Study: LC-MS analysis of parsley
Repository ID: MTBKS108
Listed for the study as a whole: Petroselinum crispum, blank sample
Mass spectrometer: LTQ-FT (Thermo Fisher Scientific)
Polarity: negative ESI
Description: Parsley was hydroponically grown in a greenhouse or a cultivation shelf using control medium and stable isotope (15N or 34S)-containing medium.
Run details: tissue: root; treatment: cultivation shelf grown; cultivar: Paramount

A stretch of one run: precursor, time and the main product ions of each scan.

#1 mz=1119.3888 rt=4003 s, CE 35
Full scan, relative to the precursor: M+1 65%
m/z 552.985  3; 567.433  8; 623.585  4; 727.354  23; 729.151  3; 747.255  4; 781.341  8; 856.316  5; 875.482  8; 905.302  4; 923.270  100; 977.144  9; 1010.468  6; 1028.990  4; 1060.135  4; 1071.165  15; 1074.471  5; 1083.598  5; 1086.352  3; 1087.317  3; 1089.613  5; 1101.107  36.

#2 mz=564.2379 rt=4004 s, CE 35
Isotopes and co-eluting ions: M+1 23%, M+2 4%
m/z 179.128  19; 216.907  13; 254.912  15; 269.037  24; 270.169  34; 271.070  34; 304.245  44; 305.232  20; 306.220  70; 307.259  11; 342.293  13; 445.079  28; 446.401  12; 469.346  100; 477.007  18; 479.695  30; 487.483  46; 521.274  59; 527.604  19; 529.456  16; 546.205  11; 547.168  66.

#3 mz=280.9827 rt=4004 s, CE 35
m/z 95.031  11; 124.835  12; 134.936  8; 137.174  3; 138.964  6; 152.941  6; 166.925  4; 181.186  6; 196.850  14; 199.105  3; 205.029  16; 219.119  8; 234.873  38; 236.056  9; 237.180  100; 238.062  5; 250.303  7; 251.985  16; 253.273  18; 261.074  11; 263.101  85; 265.080  60.

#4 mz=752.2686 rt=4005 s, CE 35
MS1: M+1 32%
m/z 240.057  11; 274.153  36; 306.275  8; 318.104  50; 423.989  3; 432.990  3; 476.356  3; 486.372  3; 502.371  3; 571.479  6; 577.942  4; 590.235  34; 608.359  14; 612.290  6; 632.550  3; 634.119  44; 672.225  8; 690.269  45; 706.099  5; 708.356  96; 721.954  13; 734.169  100.

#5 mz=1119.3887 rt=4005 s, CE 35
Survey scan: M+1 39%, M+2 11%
m/z 433.321  4; 691.318  5; 727.345  40; 739.341  5; 761.733  3; 781.215  4; 787.333  3; 833.338  4; 875.215  6; 894.957  4; 905.204  18; 921.278  9; 923.304  100; 956.553  4; 959.527  5; 967.602  8; 977.533  8; 1053.285  5; 1057.122  4; 1071.314  16; 1097.639  6; 1101.304  42.

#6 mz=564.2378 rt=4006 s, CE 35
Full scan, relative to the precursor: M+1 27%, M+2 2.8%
m/z 216.926  32; 234.903  19; 254.115  22; 269.154  42; 270.301  39; 271.132  36; 272.170  27; 304.238  72; 305.086  27; 306.249  100; 307.228  70; 322.269  21; 323.167  28; 350.997  20; 469.412  99; 487.241  21; 495.222  21; 519.072  34; 521.365  100; 527.226  21; 546.377  36; 547.340  42.

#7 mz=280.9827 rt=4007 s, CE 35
m/z 112.026  3; 112.984  5; 130.896  5; 174.907  7; 185.019  3; 193.081  5; 196.899  10; 200.995  8; 209.118  3; 217.831  5; 223.099  3; 234.901  59; 236.119  13; 237.164  62; 238.293  4; 253.121  23; 263.230  73; 265.163  100.

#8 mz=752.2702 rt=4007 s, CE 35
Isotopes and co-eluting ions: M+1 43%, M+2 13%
m/z 240.173  11; 274.230  44; 317.950  18; 493.071  5; 494.409  12; 510.473  3; 543.902  3; 590.398  19; 608.328  4; 612.268  5; 630.170  6; 634.346  26; 646.331  4; 662.258  5; 664.537  5; 672.006  3; 676.352  3; 688.281  4; 690.298  46; 708.324  79; 734.216  100; 736.694  3.

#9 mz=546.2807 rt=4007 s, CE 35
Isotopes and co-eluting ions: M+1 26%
m/z 318.115  6; 360.191  40; 392.242  56; 414.483  2; 450.197  3; 496.233  10; 500.068  3; 502.406  8; 510.373  6; 514.281  40; 528.397  100; 529.804  4.

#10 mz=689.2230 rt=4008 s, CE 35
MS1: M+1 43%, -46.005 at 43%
m/z 306.107  21; 308.069  31; 398.235  32; 412.187  62; 430.164  100; 431.204  30; 441.431  16; 473.776  16; 481.716  16; 500.999  20; 519.804  24; 529.345  41; 545.235  18; 569.382  15; 575.807  14; 607.849  66; 642.487  47; 643.433  36; 645.406  40; 646.273  29; 661.259  23; 672.266  39.

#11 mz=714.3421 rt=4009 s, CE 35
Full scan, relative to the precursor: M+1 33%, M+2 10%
m/z 254.164  18; 272.140  75; 273.247  4; 288.062  17; 306.126  100; 370.413  2; 399.326  6; 438.452  3; 441.288  93; 450.396  2; 494.228  5; 508.234  3; 557.389  2; 564.519  3; 585.106  4; 600.778  3; 637.790  5; 645.035  3; 662.585  9; 668.462  6; 696.344  29; 704.962  5.

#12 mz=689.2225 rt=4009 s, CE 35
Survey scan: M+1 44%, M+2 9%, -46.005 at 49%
m/z 229.011  12; 329.037  20; 359.336  100; 472.544  12; 495.259  19; 510.404  41; 520.406  25; 535.154  20; 553.508  15; 581.216  22; 592.794  38; 595.171  22; 624.866  23; 628.669  17; 630.639  22; 641.322  13; 643.392  50; 645.219  43; 653.282  30; 654.165  28; 671.097  70; 674.314  16.

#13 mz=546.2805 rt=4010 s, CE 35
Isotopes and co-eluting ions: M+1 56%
m/z 360.235  48; 392.240  70; 479.137  2; 496.369  17; 502.395  4; 504.695  3; 514.352  40; 528.281  100.

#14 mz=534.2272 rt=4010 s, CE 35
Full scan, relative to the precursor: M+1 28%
m/z 191.208  7; 253.949  39; 272.064  8; 287.943  78; 306.143  100; 340.355  8; 382.193  14; 387.365  9; 405.072  10; 438.230  28; 463.047  7; 463.944  7; 475.423  8; 480.253  19; 485.337  8; 490.433  26; 496.462  12; 497.921  26; 500.270  65; 504.102  7; 515.437  8; 516.522  33.

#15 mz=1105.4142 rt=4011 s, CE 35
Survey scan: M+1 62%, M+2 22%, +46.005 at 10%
m/z 713.366  10; 733.332  2; 767.487  6; 861.430  14; 891.292  17; 893.534  2; 909.380  100; 911.320  2; 915.702  2; 963.382  8; 1057.337  17; 1069.413  5; 1083.031  2; 1087.243  28.

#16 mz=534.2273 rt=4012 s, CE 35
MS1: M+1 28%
m/z 223.230  24; 243.963  12; 254.028  22; 272.112  28; 288.263  36; 306.179  100; 340.277  31; 354.258  22; 355.803  20; 365.124  13; 405.361  21; 425.492  14; 433.307  11; 456.472  46; 470.255  20; 471.569  15; 490.402  95; 496.027  25; 498.208  65; 502.259  17; 516.400  66; 517.212  29.

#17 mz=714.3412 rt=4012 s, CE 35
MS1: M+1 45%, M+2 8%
m/z 254.008  24; 272.159  69; 283.289  2; 288.048  21; 306.073  100; 337.346  3; 399.303  7; 441.346  67; 450.401  3; 550.413  2; 551.350  3; 626.200  2; 630.530  2; 636.362  2; 640.535  6; 654.409  7; 669.947  7; 670.899  2; 684.393  12; 686.266  4; 692.036  4; 696.100  30.

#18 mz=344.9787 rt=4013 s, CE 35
m/z 281.011  100; 327.322  8.

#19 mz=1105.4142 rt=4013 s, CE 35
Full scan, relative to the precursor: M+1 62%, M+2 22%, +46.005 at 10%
m/z 551.423  2; 713.437  5; 714.456  4; 733.896  6; 768.553  4; 862.376  13; 891.566  9; 892.470  16; 909.402  64; 910.409  100; 911.331  2; 912.059  3; 923.485  4; 930.584  3; 964.241  20; 1057.222  4; 1058.300  24; 1070.468  8; 1087.192  4; 1088.345  28.

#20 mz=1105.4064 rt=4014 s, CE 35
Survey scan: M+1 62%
m/z 712.597  2; 713.490  6; 767.410  2; 861.407  12; 891.427  17; 893.246  2; 908.849  10; 909.451  100; 963.366  10; 1057.376  23; 1069.293  3; 1086.678  4; 1087.354  21.

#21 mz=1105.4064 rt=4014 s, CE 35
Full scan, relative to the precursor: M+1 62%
m/z 713.382  4; 714.241  5; 734.363  2; 767.531  5; 861.567  2; 862.444  8; 879.441  2; 891.653  7; 892.435  20; 909.291  32; 910.326  100; 911.042  4; 916.337  2; 946.427  3; 964.156  6; 964.787  2; 1040.534  4; 1058.289  29; 1070.401  2; 1087.373  3; 1088.357  37.

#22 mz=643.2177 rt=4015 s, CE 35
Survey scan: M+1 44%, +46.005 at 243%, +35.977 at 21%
m/z 207.101  7; 217.892  3; 233.027  9; 282.110  8; 327.191  20; 341.039  12; 355.180  3; 371.165  16; 373.155  3; 384.789  3; 403.122  7; 461.233  45; 469.330  3; 479.373  7; 491.378  34; 523.096  100; 546.190  3; 583.635  3; 597.138  3; 599.387  4; 605.330  3; 625.363  7.

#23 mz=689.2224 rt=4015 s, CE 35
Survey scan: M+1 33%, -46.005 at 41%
m/z 328.142  22; 332.405  57; 348.212  29; 380.010  27; 443.279  25; 472.033  22; 480.239  20; 482.543  19; 519.238  76; 561.200  52; 563.067  20; 578.423  20; 592.763  31; 602.947  26; 606.290  31; 618.133  53; 627.461  50; 644.151  100; 644.991  23; 646.265  71; 654.341  53; 658.114  19.

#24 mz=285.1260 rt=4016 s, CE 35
m/z 92.878  4; 186.235  3; 191.173  3; 205.216  3; 213.199  3; 223.143  17; 241.208  74; 249.168  7; 267.142  100; 267.869  6; 269.228  23.

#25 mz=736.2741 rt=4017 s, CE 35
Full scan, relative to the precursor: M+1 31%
m/z 358.232  2; 376.214  6; 498.435  3; 526.574  2; 542.130  6; 560.227  55; 574.421  18; 592.630  2; 600.001  2; 622.301  2; 658.408  3; 660.358  100; 692.311  65; 718.287  67.

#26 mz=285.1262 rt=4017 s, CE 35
m/z 217.249  2; 223.180  25; 225.012  6; 241.254  65; 241.942  5; 249.203  8; 267.189  100; 269.035  4; 269.976  5.

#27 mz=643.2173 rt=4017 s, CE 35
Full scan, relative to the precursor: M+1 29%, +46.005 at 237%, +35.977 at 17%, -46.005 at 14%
m/z 218.208  5; 227.195  2; 233.037  6; 243.139  2; 281.928  3; 327.174  5; 341.104  5; 370.423  7; 371.122  3; 373.236  4; 447.376  3; 461.206  42; 491.223  7; 516.663  2; 522.529  12; 523.217  100; 570.659  2; 581.231  3; 596.141  2; 599.344  3; 625.096  7; 626.692  3.

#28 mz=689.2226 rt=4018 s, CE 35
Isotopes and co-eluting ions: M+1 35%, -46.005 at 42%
m/z 295.081  15; 431.290  16; 458.223  24; 484.409  28; 496.417  20; 563.033  88; 564.371  29; 570.252  49; 571.190  30; 574.478  17; 581.279  27; 592.937  39; 594.397  19; 605.966  56; 615.981  35; 629.530  46; 632.293  19; 643.799  36; 644.462  75; 645.534  20; 671.552  100; 672.772  39.

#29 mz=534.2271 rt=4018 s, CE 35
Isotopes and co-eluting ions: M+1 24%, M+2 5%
m/z 254.082  36; 260.088  17; 288.201  39; 289.254  36; 300.970  12; 306.124  42; 307.071  22; 309.255  18; 371.946  14; 386.200  17; 387.381  14; 404.859  38; 406.062  15; 426.199  21; 427.337  15; 439.124  14; 472.221  12; 474.813  17; 489.661  13; 491.095  100; 505.067  18; 517.357  35.

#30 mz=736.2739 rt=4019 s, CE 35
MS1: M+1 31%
m/z 542.275  2; 560.425  66; 574.351  15; 600.295  3; 660.275  100; 692.336  82; 692.956  3; 704.031  3; 718.299  67.

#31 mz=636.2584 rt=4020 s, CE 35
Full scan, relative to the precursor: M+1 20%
m/z 226.159  13; 254.102  16; 272.172  26; 287.225  9; 288.123  25; 300.187  12; 306.100  41; 315.217  48; 320.053  11; 349.266  11; 378.023  13; 455.235  6; 526.408  13; 538.383  6; 542.499  10; 558.537  6; 560.410  100; 592.223  24; 604.322  47; 613.769  5; 617.916  19; 618.581  16.

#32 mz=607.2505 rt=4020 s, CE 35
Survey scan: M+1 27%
m/z 269.101  16; 270.085  8; 308.071  6; 315.047  8; 357.062  3; 401.298  100; 413.367  5; 419.053  3; 426.381  3; 445.359  4; 456.151  5; 489.068  5; 527.278  9; 528.326  5; 545.211  10; 547.335  5; 561.827  5; 563.292  16; 565.351  15; 574.654  5; 575.414  3; 589.238  5.

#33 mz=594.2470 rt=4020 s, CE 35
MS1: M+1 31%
m/z 179.075  2; 210.256  2; 254.225  18; 272.147  81; 280.302  3; 299.186  4; 306.119  7; 321.247  100; 465.126  4; 484.011  2; 500.229  2; 506.809  2; 513.374  4; 516.420  5; 518.307  5; 524.534  3; 532.067  3; 550.281  16; 558.130  6; 562.332  5; 572.015  2; 576.131  25.

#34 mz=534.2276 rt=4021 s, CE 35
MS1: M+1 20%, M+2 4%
m/z 187.954  10; 280.225  21; 287.962  58; 292.180  10; 306.094  91; 307.079  64; 369.244  25; 395.349  14; 397.289  15; 407.069  56; 430.391  14; 445.319  12; 463.225  23; 467.193  22; 473.218  28; 483.195  11; 488.972  26; 490.049  17; 491.191  100; 499.179  29; 501.524  32; 517.058  20.

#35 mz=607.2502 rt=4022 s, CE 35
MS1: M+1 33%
m/z 192.928  3; 269.174  12; 269.979  6; 300.095  3; 359.403  3; 393.439  4; 401.222  100; 410.101  6; 472.980  5; 474.452  4; 489.219  3; 511.307  4; 522.910  6; 528.673  7; 545.462  4; 546.567  5; 547.241  4; 548.747  6; 563.053  17; 565.246  10; 574.696  3; 589.240  7.

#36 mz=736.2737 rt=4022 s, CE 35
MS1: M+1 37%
m/z 376.101  5; 401.138  2; 434.321  2; 542.746  2; 543.400  4; 560.457  20; 561.380  64; 574.593  3; 575.501  16; 601.384  2; 603.287  5; 634.158  3; 660.248  10; 661.365  100; 675.531  3; 690.850  3; 693.185  73; 693.876  3; 718.258  5; 719.322  71.

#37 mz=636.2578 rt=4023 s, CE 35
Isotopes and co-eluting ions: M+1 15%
m/z 178.917  2; 210.188  3; 254.113  12; 272.271  16; 288.246  11; 306.234  36; 315.166  39; 320.256  5; 329.383  4; 348.951  4; 363.287  4; 378.096  3; 508.285  4; 513.546  3; 526.077  6; 536.321  8; 542.529  10; 560.326  100; 590.081  4; 592.466  26; 604.295  24; 618.250  23.

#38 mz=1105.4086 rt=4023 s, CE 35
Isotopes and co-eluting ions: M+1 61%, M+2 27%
m/z 713.519  8; 714.384  10; 728.478  4; 862.531  6; 863.494  14; 864.542  5; 879.468  4; 892.608  8; 908.522  8; 909.609  20; 910.408  100; 911.341  97; 964.710  13; 965.539  7; 1041.596  7; 1057.329  4; 1058.341  20; 1059.209  19; 1070.755  4; 1071.470  5; 1088.609  25; 1089.432  20.

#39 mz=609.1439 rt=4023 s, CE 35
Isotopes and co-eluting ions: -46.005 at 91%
m/z 232.911  38; 234.237  33; 288.165  92; 330.245  42; 335.188  60; 336.391  100; 351.025  28; 370.941  38; 385.404  25; 400.940  27; 402.412  34; 471.432  28; 489.342  73; 531.205  43; 551.523  31; 564.473  31; 565.074  27; 566.131  40; 569.296  59; 578.608  57; 588.274  56; 590.352  89.

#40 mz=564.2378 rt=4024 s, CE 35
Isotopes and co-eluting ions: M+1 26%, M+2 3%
m/z 234.897  4; 253.965  8; 269.173  100; 270.072  87; 272.188  12; 286.091  9; 288.048  4; 304.060  21; 306.081  48; 372.065  5; 428.386  5; 431.332  5; 432.299  28; 444.276  11; 468.281  7; 494.317  5; 502.512  7; 520.383  22; 528.200  8; 546.415  29; 547.415  4; 548.801  5.

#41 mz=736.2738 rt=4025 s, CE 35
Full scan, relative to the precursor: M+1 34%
m/z 277.155  2; 289.970  3; 543.339  6; 545.358  3; 560.406  20; 561.410  63; 574.315  8; 575.384  19; 601.287  6; 660.323  21; 661.374  100; 677.473  3; 692.170  8; 693.314  92; 705.312  3; 714.721  2; 718.378  4; 719.452  61.

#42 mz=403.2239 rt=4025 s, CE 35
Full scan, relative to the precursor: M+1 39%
m/z 257.180  3; 274.334  3; 276.231  3; 339.422  2; 357.428  3; 359.358  100; 385.367  3.

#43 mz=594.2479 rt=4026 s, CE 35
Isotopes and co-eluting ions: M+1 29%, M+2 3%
m/z 178.949  5; 210.160  4; 210.840  6; 254.124  9; 272.198  100; 273.147  23; 289.305  5; 292.174  7; 321.221  100; 322.297  80; 432.487  4; 449.396  3; 518.214  2; 527.271  8; 532.206  4; 533.362  6; 549.479  4; 550.248  3; 551.292  12; 575.976  37; 577.199  34; 578.745  3.

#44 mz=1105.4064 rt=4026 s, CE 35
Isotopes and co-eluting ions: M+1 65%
m/z 714.031  6; 769.438  5; 864.991  5; 892.526  10; 893.547  10; 894.526  4; 895.589  6; 909.768  25; 910.604  61; 911.405  100; 913.606  4; 931.358  4; 964.334  9; 965.267  6; 969.260  3; 1040.326  3; 1041.471  4; 1058.323  5; 1059.317  14; 1071.400  5; 1088.251  7; 1089.222  41.

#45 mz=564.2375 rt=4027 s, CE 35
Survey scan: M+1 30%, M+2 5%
m/z 254.179  6; 269.150  77; 270.182  100; 272.095  15; 300.133  6; 304.066  24; 306.171  61; 312.216  9; 322.039  6; 392.322  6; 432.318  44; 444.342  6; 469.519  6; 486.463  7; 504.433  5; 510.007  9; 517.050  10; 517.996  12; 520.454  19; 528.336  10; 545.395  12; 546.366  12.

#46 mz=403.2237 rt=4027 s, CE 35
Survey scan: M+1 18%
m/z 205.207  2; 257.157  3; 274.231  3; 339.332  3; 357.363  4; 359.370  100; 385.252  3.

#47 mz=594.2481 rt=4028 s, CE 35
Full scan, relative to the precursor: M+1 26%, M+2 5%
m/z 178.972  7; 180.002  6; 209.999  5; 254.085  27; 255.168  5; 272.238  75; 273.197  22; 315.095  4; 321.208  100; 322.265  93; 359.346  4; 454.530  4; 477.461  3; 489.414  3; 518.283  3; 519.010  5; 551.186  10; 563.342  7; 572.087  5; 575.857  14; 576.922  21; 577.911  5.

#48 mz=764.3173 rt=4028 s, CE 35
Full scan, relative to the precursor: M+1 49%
m/z 288.039  6; 393.246  3; 470.316  8; 474.123  3; 488.328  4; 504.327  24; 522.320  100; 635.336  3; 668.432  2; 686.806  2; 690.642  2; 702.427  2; 720.334  33; 728.159  2; 746.288  9.

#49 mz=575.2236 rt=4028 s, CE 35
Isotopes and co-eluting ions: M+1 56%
m/z 255.166  2; 401.351  100; 413.345  7; 421.934  2; 423.430  4; 439.427  6; 457.344  43; 515.297  3; 529.784  3; 530.677  4; 531.513  3; 555.455  3; 557.257  15.

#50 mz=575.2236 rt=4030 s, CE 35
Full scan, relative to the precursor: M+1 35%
m/z 299.274  2; 301.904  5; 327.362  2; 394.786  3; 401.275  100; 408.159  2; 413.299  6; 422.322  11; 439.256  12; 457.340  59; 475.208  2; 477.113  5; 515.505  3; 529.291  2; 531.281  8; 541.523  3; 557.097  7; 561.135  7.

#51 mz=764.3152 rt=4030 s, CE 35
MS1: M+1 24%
m/z 254.170  3; 288.035  3; 440.219  4; 452.126  3; 470.258  7; 474.185  3; 486.096  2; 504.371  15; 522.359  100; 668.393  5; 674.352  2; 686.577  2; 702.569  3; 720.403  42; 734.152  2; 746.349  7.

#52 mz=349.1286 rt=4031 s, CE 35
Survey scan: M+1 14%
m/z 99.069  56; 175.145  23; 181.220  5; 187.239  15; 201.006  55; 213.908  35; 228.929  12; 235.266  5; 237.051  8; 253.227  10; 256.269  11; 258.997  8; 276.893  16; 286.358  21; 303.095  15; 304.109  28; 312.329  12; 313.330  12; 314.036  32; 318.814  8; 330.279  92; 331.191  100.

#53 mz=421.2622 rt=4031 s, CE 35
m/z 144.939  3; 179.113  2; 197.238  3; 209.151  9; 238.078  4; 263.070  13; 275.110  3; 325.291  8; 339.329  6; 357.284  22; 359.363  7; 361.296  2; 371.273  5; 375.259  100; 377.278  66; 389.330  6; 391.219  2; 403.213  5.

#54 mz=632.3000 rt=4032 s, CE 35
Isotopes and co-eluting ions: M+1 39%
m/z 210.049  6; 254.091  25; 272.181  100; 306.068  3; 310.190  3; 359.344  19; 536.588  2; 610.637  2; 614.254  2.

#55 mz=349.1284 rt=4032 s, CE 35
m/z 98.997  69; 186.991  42; 200.975  48; 205.018  21; 213.980  23; 222.133  22; 229.219  18; 252.757  29; 280.874  25; 289.182  42; 303.207  64; 304.698  60; 305.361  42; 312.311  24; 314.186  64; 320.673  28; 322.355  18; 328.989  19; 329.687  30; 330.400  100; 331.283  94; 331.996  41.

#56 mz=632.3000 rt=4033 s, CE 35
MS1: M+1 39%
m/z 179.045  5; 210.190  3; 254.185  19; 255.228  2; 272.110  100; 273.142  12; 306.103  3; 359.316  15; 360.352  6; 614.077  2.

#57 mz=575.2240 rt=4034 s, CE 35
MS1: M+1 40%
m/z 254.005  5; 288.982  4; 324.949  5; 357.407  5; 401.116  7; 402.353  100; 408.989  14; 458.303  36; 462.455  4; 477.671  8; 488.248  8; 500.393  4; 524.427  3; 527.285  4; 529.207  3; 532.282  29; 540.467  7; 557.180  6; 558.311  39; 560.413  3; 561.295  4; 562.077  4.

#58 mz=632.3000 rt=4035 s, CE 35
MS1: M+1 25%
m/z 178.965  3; 210.142  4; 254.178  20; 272.117  100; 306.192  2; 359.217  25.

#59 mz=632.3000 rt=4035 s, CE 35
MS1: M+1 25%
m/z 178.967  2; 210.034  5; 254.069  22; 255.101  2; 272.103  100; 273.067  8; 306.123  2; 359.297  19; 360.365  4; 614.176  2.

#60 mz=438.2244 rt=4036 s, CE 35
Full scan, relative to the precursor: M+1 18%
m/z 145.000  17; 220.234  6; 225.177  8; 233.018  6; 241.076  27; 254.137  10; 271.257  18; 286.277  8; 309.140  6; 312.199  10; 342.175  12; 344.356  6; 346.314  7; 357.194  11; 361.396  10; 387.452  5; 391.973  44; 400.200  52; 403.423  11; 420.163  100; 421.227  20; 423.215  23.
